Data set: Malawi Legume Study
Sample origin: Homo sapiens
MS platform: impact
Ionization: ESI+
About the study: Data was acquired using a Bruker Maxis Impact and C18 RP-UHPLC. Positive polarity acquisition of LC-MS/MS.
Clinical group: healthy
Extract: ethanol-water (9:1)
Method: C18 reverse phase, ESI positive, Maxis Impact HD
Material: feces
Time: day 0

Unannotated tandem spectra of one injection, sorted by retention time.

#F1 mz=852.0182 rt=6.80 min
strong (>30%): 204.086 366.138
medium (5-30%): 138.057 168.062 144.065 186.074 715.276 126.055 367.144 264.269 657.633 646.612 350.139 670.640 282.283 252.259 528.191 639.610

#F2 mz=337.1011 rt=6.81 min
strong (>30%): 337.102
medium (5-30%): 184.069 236.242 266.970
weak (<5%): 203.101 243.000 125.085 119.086 264.261 226.936 321.203 308.904

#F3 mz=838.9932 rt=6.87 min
strong (>30%): 204.084 264.265 186.074 205.088 168.066 126.054
medium (5-30%): 621.596 577.533 366.129 292.306 682.630 282.282 144.065 138.057 216.155 618.617 117.002 507.069

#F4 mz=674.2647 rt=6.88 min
strong (>30%): 184.072
medium (5-30%): 538.517 124.999
weak (<5%): 138.055 184.044 204.081 185.076 436.749 481.303 253.205 536.490 211.134 144.058 168.074 252.269 345.157

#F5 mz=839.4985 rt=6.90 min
strong (>30%): 204.085 138.052 186.073
medium (5-30%): 126.060 366.139 264.264 265.271 350.140 75.048 145.051 620.598 144.067 168.065 169.069 139.060 836.487 674.262 500.832

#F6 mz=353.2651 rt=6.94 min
strong (>30%): 353.265
medium (5-30%): 331.303 351.264
weak (<5%): 305.261 326.775 125.016 254.989 313.297 338.351 104.104 308.907 349.302 109.104 184.073 327.157 198.186 314.026 331.223

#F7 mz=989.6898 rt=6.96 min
strong (>30%): 524.371 184.072
medium (5-30%): 525.372 546.363 185.076 986.693 611.394 671.648 642.220 378.369 809.677 159.091 90.980 208.071 497.339 128.072 129.075 264.273

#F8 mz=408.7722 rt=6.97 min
strong (>30%): 291.171 299.672 300.171 290.899 314.060 308.669
medium (5-30%): 344.217 174.051 184.070 293.123 388.264 375.758 279.170 284.305 341.225 349.138 120.001 272.140

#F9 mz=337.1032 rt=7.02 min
strong (>30%): 337.106
medium (5-30%): 335.217
weak (<5%): 303.220 321.316 224.177 109.103 184.072 324.716 79.047 139.150 149.131 153.126 335.338 282.123 277.192

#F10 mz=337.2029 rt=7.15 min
strong (>30%): 337.201 184.080
medium (5-30%): 142.999 187.006 189.009 229.036 249.184 201.008 213.042 253.077 130.997 163.990 225.038 205.054 243.049 335.131 146.995 196.987

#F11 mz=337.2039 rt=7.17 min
strong (>30%): 337.205 264.273 195.061 184.076 236.241 243.046 248.169 335.292
medium (5-30%): 335.165 154.959 303.668 142.998 253.073 97.099 190.984 217.053 280.810 295.121

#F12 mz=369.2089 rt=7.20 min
strong (>30%): 369.211 291.200 349.686 367.388
medium (5-30%): 141.047 161.128 216.188 202.965 311.315 193.196 247.243 259.240 200.036 245.930 268.297 325.327 191.140 291.040

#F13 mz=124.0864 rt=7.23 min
strong (>30%): 124.087
weak (<5%): 115.960

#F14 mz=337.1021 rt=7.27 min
strong (>30%): 337.101
medium (5-30%): 184.069 191.001 200.026 135.004 83.091 178.014 275.239
weak (<5%): 236.242 127.038

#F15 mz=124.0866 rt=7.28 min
strong (>30%): 124.087
medium (5-30%): 123.092

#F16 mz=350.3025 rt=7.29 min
strong (>30%): 350.301
medium (5-30%): 184.075 247.943 255.170 332.188 232.088 333.207 156.940 297.121 99.042 216.915 343.224 133.100 285.002

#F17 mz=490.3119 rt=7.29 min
strong (>30%): 488.312 445.264 176.991 447.277
medium (5-30%): 320.336 448.266 429.286 176.952 367.327 338.346 340.312 224.088 450.096 171.013 314.124 474.301 474.336 97.104

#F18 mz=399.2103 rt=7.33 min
strong (>30%): 399.209
medium (5-30%): 380.385 216.920 133.970 377.994 264.266 387.014 334.926 158.048 311.302 346.981 235.044 378.976 95.038 115.962 300.171 373.965 144.098

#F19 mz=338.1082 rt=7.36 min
strong (>30%): 338.109
medium (5-30%): 264.259 125.091 151.050 81.071 303.236 333.715 277.873 206.004 190.952 229.079 336.259 294.141

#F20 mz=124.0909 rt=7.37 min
strong (>30%): 124.089
medium (5-30%): 123.096 123.988

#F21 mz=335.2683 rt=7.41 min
strong (>30%): 335.272 196.139 93.058 333.168 149.013 195.132 204.141 204.886 239.245 125.129 153.104 177.098 184.075 227.130 154.940 237.882 246.139
medium (5-30%): 205.014

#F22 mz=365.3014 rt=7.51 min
strong (>30%): 365.298
medium (5-30%): 363.291 301.219 195.127
weak (<5%): 240.220 80.952 293.287 206.771 94.991 204.042 363.226 233.183 329.821

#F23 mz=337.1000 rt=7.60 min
strong (>30%): 337.102
medium (5-30%): 111.121 79.055 320.298 151.095 215.878 264.266 220.033 191.041 216.867
weak (<5%): 192.085 331.220 335.186 179.010 296.148 124.993 284.291 171.017

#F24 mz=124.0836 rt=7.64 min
strong (>30%): 124.086
medium (5-30%): 83.062

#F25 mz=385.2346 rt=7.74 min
strong (>30%): 385.235 338.335
medium (5-30%): 383.266 85.027 328.150 80.949 99.113 376.223 109.086 315.237 220.862 214.171 367.311 115.076 269.986 322.054 383.049 304.968

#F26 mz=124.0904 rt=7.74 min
strong (>30%): 83.064 84.047 116.971

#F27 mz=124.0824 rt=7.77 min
strong (>30%): 124.086
medium (5-30%): 83.064

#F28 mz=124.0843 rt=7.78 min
strong (>30%): 124.086
weak (<5%): 116.962 83.062

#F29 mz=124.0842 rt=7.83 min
strong (>30%): 124.087
medium (5-30%): 107.062 84.058
weak (<5%): 115.965 106.065

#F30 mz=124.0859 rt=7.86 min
strong (>30%): 124.087
medium (5-30%): 123.091
weak (<5%): 123.949 124.036

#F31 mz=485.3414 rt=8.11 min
strong (>30%): 217.063 485.339 114.036
medium (5-30%): 146.083 216.912 482.420 190.968 218.065 483.105 453.254 342.301 314.272 321.240 331.163 116.030 443.161 124.940 284.786

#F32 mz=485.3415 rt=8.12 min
strong (>30%): 217.064 485.339
medium (5-30%): 114.037 313.276 88.026 218.073 219.060 228.996 238.021 314.270 237.113 312.343 463.264 158.967 418.794 427.196 115.044 350.165

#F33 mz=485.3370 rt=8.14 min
strong (>30%): 217.062
medium (5-30%): 485.335 482.358 114.033 313.285 482.414 208.922 482.313 185.895 482.212 148.936 189.071 316.765 255.228 304.217 379.122 171.034
weak (<5%): 326.293

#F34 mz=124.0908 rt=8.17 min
strong (>30%): 124.087
medium (5-30%): 123.092 123.964
weak (<5%): 123.939

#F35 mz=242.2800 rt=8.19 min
strong (>30%): 184.883 132.964 228.896

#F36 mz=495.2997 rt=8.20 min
strong (>30%): 495.304
medium (5-30%): 322.346 184.069 184.887 312.841 120.970 452.180 418.757 492.403 226.890 125.000 212.033 484.683 493.344 190.920 237.142 148.008 151.067

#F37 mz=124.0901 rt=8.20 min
strong (>30%): 124.087
weak (<5%): 116.968

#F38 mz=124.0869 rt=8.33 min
strong (>30%): 124.087
medium (5-30%): 83.063

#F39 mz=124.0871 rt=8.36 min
strong (>30%): 124.086
weak (<5%): 116.969

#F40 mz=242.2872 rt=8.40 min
strong (>30%): 242.285
medium (5-30%): 184.889 85.107 226.895 226.182 183.158 200.115

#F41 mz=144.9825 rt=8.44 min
strong (>30%): 121.964 144.979
medium (5-30%): 123.962 85.039 86.043 131.965
weak (<5%): 128.048 119.969

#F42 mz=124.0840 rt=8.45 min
strong (>30%): 124.087
weak (<5%): 84.056 115.967 83.061 81.071

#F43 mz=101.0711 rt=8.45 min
strong (>30%): 101.072
medium (5-30%): 80.000

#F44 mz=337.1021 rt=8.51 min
strong (>30%): 337.105
weak (<5%): 85.109 303.297 317.237 258.858 304.298 297.295 313.888 170.027 184.072 286.850 298.313 199.058 282.285 83.090 81.076 200.955 209.116

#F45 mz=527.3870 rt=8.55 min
strong (>30%): 259.109 114.037 527.388
medium (5-30%): 261.111 184.890 213.112 524.450 190.903 267.273 260.119 342.300 307.306 341.306 430.017 483.040 313.129 456.992 226.918

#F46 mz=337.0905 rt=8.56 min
strong (>30%): 100.078 335.173 214.055 196.104 296.116 89.060 133.029 171.080 237.070 81.073 222.911 312.718 303.303 335.125 318.284

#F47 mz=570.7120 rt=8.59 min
strong (>30%): 568.571 300.287
medium (5-30%): 282.274 283.280 312.321 568.431 568.364 264.260 252.882 301.290 253.266 311.302 567.554 114.040 568.634 313.311 405.108 567.819

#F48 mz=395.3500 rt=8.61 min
strong (>30%): 395.347
medium (5-30%): 226.952 158.961 265.258 168.038 355.813 393.147 329.065 393.273 393.309 247.166 393.246 255.054
weak (<5%): 159.964 242.839 285.263 346.781 117.985

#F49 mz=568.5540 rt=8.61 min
strong (>30%): 282.282 300.288 158.970
medium (5-30%): 301.288 312.327 270.277 283.278 339.286 486.791 389.006 566.481 312.207 334.756 365.856 565.557 162.996 566.549 121.100

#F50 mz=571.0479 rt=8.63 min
strong (>30%): 568.568 300.288 571.052
medium (5-30%): 282.277 283.277 264.267 301.290 336.909 81.034 321.251 558.002 86.063 212.236 312.314 474.665 568.300 568.845 158.957

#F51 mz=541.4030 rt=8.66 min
strong (>30%): 273.125 114.037 541.399
medium (5-30%): 115.041 227.118 250.983 272.157 325.333 539.539 135.006 283.251 284.236 285.145 410.317 284.807 438.193 186.883 227.103

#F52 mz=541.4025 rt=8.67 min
strong (>30%): 273.124 541.402 114.037
medium (5-30%): 227.119 274.135 114.015 336.922 371.160
weak (<5%): 116.038 115.048 140.105 497.272 538.844 204.085 217.064 275.124 370.090 252.875

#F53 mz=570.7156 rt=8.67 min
strong (>30%): 568.566 300.287
medium (5-30%): 570.722 282.277 301.294 200.947 270.272 568.390 285.810 336.927 162.908 312.336
weak (<5%): 264.268 303.290 205.914 236.988 550.574 119.084

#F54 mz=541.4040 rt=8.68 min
strong (>30%): 273.124 114.037
medium (5-30%): 541.401 274.126 275.121 227.119 446.730 184.891 478.961
weak (<5%): 299.909 115.043 274.164 380.359 336.925 186.116 190.896 382.364 116.115

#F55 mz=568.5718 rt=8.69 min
strong (>30%): 568.565 282.278 300.290
medium (5-30%): 252.266 566.561 313.316 264.268 310.309 226.947 236.236 565.564 566.440
weak (<5%): 294.937 352.818 283.272 239.229 282.196 135.867

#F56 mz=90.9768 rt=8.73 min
strong (>30%): 88.002 89.002

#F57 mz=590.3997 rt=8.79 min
strong (>30%): 587.551 590.402 588.549
medium (5-30%): 310.310 352.813 184.883 81.033 216.919 508.533 186.127
weak (<5%): 584.803 386.998 456.835 588.067 158.986 184.966 284.812 310.194

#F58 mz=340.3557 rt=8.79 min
strong (>30%): 340.358
medium (5-30%): 338.341 236.238 338.108 184.885 278.173 299.118 147.040
weak (<5%): 116.111 149.135 163.060 158.152 320.327 250.113 254.251 300.929 296.254 292.293

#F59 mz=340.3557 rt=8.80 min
strong (>30%): 340.356
medium (5-30%): 338.336
weak (<5%): 338.096 184.052 185.898 141.983 117.106 170.967 232.031 162.907 178.935 98.095 175.954 337.157 80.950 130.116 163.147 208.989

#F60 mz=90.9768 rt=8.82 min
strong (>30%): 88.005
